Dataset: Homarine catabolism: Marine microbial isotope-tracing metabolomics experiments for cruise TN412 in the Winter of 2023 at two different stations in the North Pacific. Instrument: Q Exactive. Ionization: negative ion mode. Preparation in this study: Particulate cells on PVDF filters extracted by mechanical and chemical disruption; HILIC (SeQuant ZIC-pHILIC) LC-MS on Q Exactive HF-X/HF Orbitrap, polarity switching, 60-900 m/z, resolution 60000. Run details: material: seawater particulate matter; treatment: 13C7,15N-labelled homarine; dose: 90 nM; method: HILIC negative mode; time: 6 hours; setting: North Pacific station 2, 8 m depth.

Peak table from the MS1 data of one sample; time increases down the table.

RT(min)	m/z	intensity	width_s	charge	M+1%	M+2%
0.08	154.062	4.0e5	5	-	-	-
0.08	87.008	3.6e5	4	-	-	-
0.08	71.013	3.2e5	5	-	-	-
0.08	124.015	2.6e5	4	-	-	-
0.08	87.019	2.6e5	6	-	-	-
0.08	84.044	1.5e5	8	-	-	-
0.08	112.998	1.1e5	5	-	-	-
0.08	99.008	1.1e5	4	-	-	-
0.08	148.015	7.5e4	5	-	-	-
0.08	227.057	7.1e4	3	-	-	-
0.09	78.918	3.9e5	4	-	-	-
0.09	78.991	2.6e5	4	-	-	-
0.13	137.940	1.3e5	14	-	-	-
0.16	140.977	1.6e5	17	-	-	-
0.16	184.967	1.5e5	24	-	-	-
0.16	180.958	4.1e4	13	-	-	-
0.17	206.950	1.2e5	19	-	-	-
0.17	189.942	7.8e4	20	-	-	-
0.17	204.913	4.9e4	17	-	-	-
0.19	92.024	4.2e5	8	-	-	-
0.19	131.035	2.4e5	6	-	-	-
0.19	96.987	1.2e5	26	-	-	-
0.19	183.067	6.4e4	12	-	-	-
0.19	135.030	6.0e4	6	-	-	-
0.19	225.089	5.9e4	5	-	-	-
0.19	148.062	5.2e4	10	-	-	-
0.19	314.900	4.8e4	34	-	-	-
0.19	158.072	4.7e4	14	-	-	-
0.19	188.094	4.0e4	23	-	-	-
0.21	401.871	5.1e4	37	-	-	-
0.21	204.089	4.1e4	10	-	-	-
0.22	367.882	2.8e5	37	-	-	-
0.22	440.861	2.1e5	37	-	-	-
0.22	61.115	1.7e5	8	-	-	-
0.22	506.832	1.6e5	35	-	-	-
0.22	546.825	9.2e4	21	-	-	-
0.22	272.922	7.1e4	20	-	-	-
0.22	283.630	4.4e4	9	-	-	-
0.24	144.975	2.2e5	41	-	-	-
0.24	312.914	5.7e4	23	-	-	-
0.24	211.912	4.1e4	5	-	-	-
0.25	61.017	3.3e5	6	-	-	-
0.25	453.850	3.9e4	8	-	-	-
0.27	229.935	7.2e4	14	-	-	-
0.29	80.011	4.4e5	43	-	-	-
0.29	347.886	3.1e5	40	-	-	-
0.29	268.925	1.6e5	26	-	-	-
0.29	718.762	9.7e4	19	-	-	-
0.29	632.793	7.3e4	24	-	-	-
0.29	685.776	5.9e4	21	-	-	-
0.29	272.019	5.6e4	63	-	-	-
0.30	824.726	9.8e4	42	-	-	-
0.30	206.046	8.4e4	28	-	-	-
0.30	238.128	4.5e4	81	-	-	-
0.30	526.829	3.9e4	8	-	-	-
0.32	145.983	1.6e5	33	-	-	-
0.32	124.001	3.8e4	14	-	-	-
0.35	665.780	9.1e4	11	-	-	-
0.35	61.036	6.0e4	25	-	-	-
0.35	171.138	4.6e4	10	-	-	-
0.36	61.003	5.7e4	8	-	-	-
0.36	738.758	4.9e4	24	-	-	-
0.38	199.170	5.5e4	15	-	-	-
0.38	401.370	5.3e4	14	-	-	-
0.38	337.906	4.1e4	26	-	-	-
0.38	311.169	3.8e4	6	-	-	-
0.39	612.797	2.0e5	42	-	-	-
0.39	214.081	1.3e5	14	-	-	-
0.39	579.811	1.0e5	19	-	-	-
0.43	127.050	4.6e4	15	-	-	-
0.43	453.850	3.9e4	8	-	-	-
0.44	122.035	1.8e5	16	-	-	-
0.44	162.078	8.3e4	19	-	-	-
0.44	92.032	5.8e4	19	-	-	-
0.44	135.030	5.0e4	12	-	-	-
0.44	151.062	4.0e4	10	-	-	-
0.44	174.067	3.9e4	16	-	-	-
0.47	61.017	2.3e5	5	-	-	-
0.47	312.011	6.4e4	39	-	-	-
0.47	61.027	6.3e4	22	-	-	-
0.49	61.005	5.8e4	26	-	-	-
0.49	79.029	4.3e4	8	-	-	-
0.50	118.040	2.6e5	19	-	-	-
0.50	90.009	1.5e5	12	-	-	-
0.50	84.019	4.9e4	19	-	-	-
0.50	225.089	4.5e4	19	-	-	-
0.50	115.029	4.1e4	14	-	-	-
0.57	61.017	3.5e5	16	-	-	-
0.58	214.081	1.1e5	18	-	-	-
0.60	210.078	4.5e4	10	-	-	-
0.63	559.815	6.9e4	11	-	-	-
0.66	61.001	3.0e5	17	-	-	-
0.66	337.906	5.3e4	7	-	-	-
0.69	473.283	6.0e4	36	-	-	-
0.72	146.024	4.2e4	21	-	-	-
0.75	165.077	6.9e4	23	-	-	-
0.75	227.105	4.9e4	9	-	-	-
0.75	71.013	4.1e4	22	-	-	-
0.75	188.057	3.8e4	6	-	-	-
0.77	80.916	4.2e4	16	-	-	-
0.78	211.073	4.3e4	6	-	-	-
0.78	76.003	3.8e4	9	-	-	-
0.80	61.027	5.2e4	8	-	-	-
0.81	119.024	8.1e4	8	-	-	-
0.83	111.055	2.3e5	13	-	-	-
0.83	173.083	2.0e5	9	-	-	-
0.83	89.013	1.3e5	19	-	-	-
0.83	160.062	8.9e4	15	-	-	-
0.83	201.078	6.2e4	18	-	-	-
0.83	134.059	6.1e4	7	-	-	-
0.83	147.030	4.3e4	17	-	-	-
0.84	72.008	4.7e4	42	-	-	-
0.87	134.894	4.4e4	40	-	-	-
0.89	123.055	4.2e5	13	-	-	-
0.89	118.040	3.9e5	4	-	-	-
0.89	148.051	3.8e5	13	-	-	-
0.89	150.066	3.5e5	15	-	-	-
0.89	124.051	3.2e5	4	-	-	-
0.89	110.035	3.2e5	4	-	-	-
0.89	147.067	3.2e5	13	-	-	-
0.89	66.009	3.2e5	4	-	-	-
0.89	159.067	3.2e5	12	-	-	-
0.89	122.035	3.1e5	4	-	-	-
0.89	134.035	3.1e5	49	-	-	-
0.89	95.024	3.0e5	4	-	-	-
0.89	138.066	2.8e5	4	-	-	-
0.89	186.078	2.7e5	4	-	-	-
0.89	162.067	2.1e5	8	-	-	-
0.89	97.040	2.1e5	6	-	-	-
0.89	116.024	2.0e5	4	-	-	-
0.89	177.078	1.9e5	12	-	-	-
0.89	175.062	1.9e5	20	-	-	-
0.89	108.019	1.8e5	4	-	-	-
0.89	67.029	1.8e5	12	-	-	-
0.89	108.056	1.7e5	6	-	-	-
0.89	134.071	1.7e5	10	-	-	-
0.89	149.046	1.3e5	16	-	-	-
0.89	121.040	1.3e5	24	-	-	-
0.89	104.024	1.1e5	13	-	-	-
0.89	225.089	1.0e5	12	-	-	-
0.89	202.073	1.0e5	13	-	-	-
0.89	125.035	9.8e4	8	-	-	-
0.89	76.987	9.7e4	5	-	-	-
0.89	204.088	9.5e4	5	-	-	-
0.89	191.093	9.4e4	12	-	-	-
0.89	151.062	7.7e4	14	-	-	-
0.89	84.019	7.2e4	16	-	-	-
0.89	142.040	6.6e4	18	-	-	-
0.89	137.046	6.3e4	11	-	-	-
0.89	158.072	6.3e4	19	-	-	-
0.89	127.050	6.1e4	11	-	-	-
0.89	199.073	5.6e4	10	-	-	-
0.89	149.082	5.5e4	12	-	-	-
0.89	115.029	5.4e4	16	-	-	-
0.89	210.078	5.1e4	4	-	-	-
0.89	174.067	5.1e4	16	-	-	-
0.89	93.045	4.5e4	30	-	-	-
0.89	139.050	4.1e4	15	-	-	-
0.90	115.039	4.4e4	35	-	-	-
0.92	579.811	4.5e4	6	-	-	-
0.95	250.036	3.8e4	15	-	-	-
0.97	101.980	5.6e4	20	-	-	-
1.00	718.762	4.5e4	7	-	-	-
1.01	110.024	4.4e4	22	-	-	-
1.04	61.027	5.9e4	16	-	-	-
1.07	152.046	8.7e4	13	-	-	-
1.07	61.036	7.9e4	60	-	-	-
1.07	117.020	5.5e4	26	-	-	-
1.07	230.105	4.9e4	28	-	-	-
1.07	137.046	4.6e4	8	-	-	-
1.07	228.089	4.5e4	25	-	-	-
1.10	61.002	1.4e5	3	-	-	-
1.12	377.983	4.8e4	15	-	-	-
1.14	212.018	4.1e4	28	-	-	-
1.14	178.062	3.8e4	13	-	-	-
1.15	61.017	4.0e5	13	-	-	-
1.17	196.062	5.3e4	38	-	-	-
1.17	138.030	5.0e4	18	-	-	-
1.17	164.046	4.2e4	21	-	-	-
1.18	149.046	1.0e5	28	-	-	-
1.18	150.030	4.8e4	24	-	-	-
1.20	183.067	5.6e4	33	-	-	-
1.20	176.082	4.7e4	55	-	-	-
1.23	61.027	5.9e4	18	-	-	-
1.26	473.283	5.1e4	34	-	-	-
1.29	105.045	3.5e5	7	-	-	-
1.29	265.148	9.7e4	15	-	-	-
1.29	297.153	6.2e4	18	-	-	-
1.30	61.002	1.7e5	5	-	-	-
1.32	426.968	9.0e4	11	-	-	-
1.32	401.028	5.3e4	5	-	-	-
1.32	199.073	4.0e4	6	-	-	-
1.34	198.078	1.3e5	18	-	-	-
1.34	117.045	5.5e4	27	-	-	-
1.34	139.050	4.7e4	13	-	-	-
1.35	123.019	4.7e4	38	-	-	-
1.35	169.051	4.3e4	6	-	-	-
1.37	351.045	2.1e5	8	-	-	-
1.37	273.186	1.3e5	10	-	-	-
1.37	365.061	6.9e4	10	-	-	-
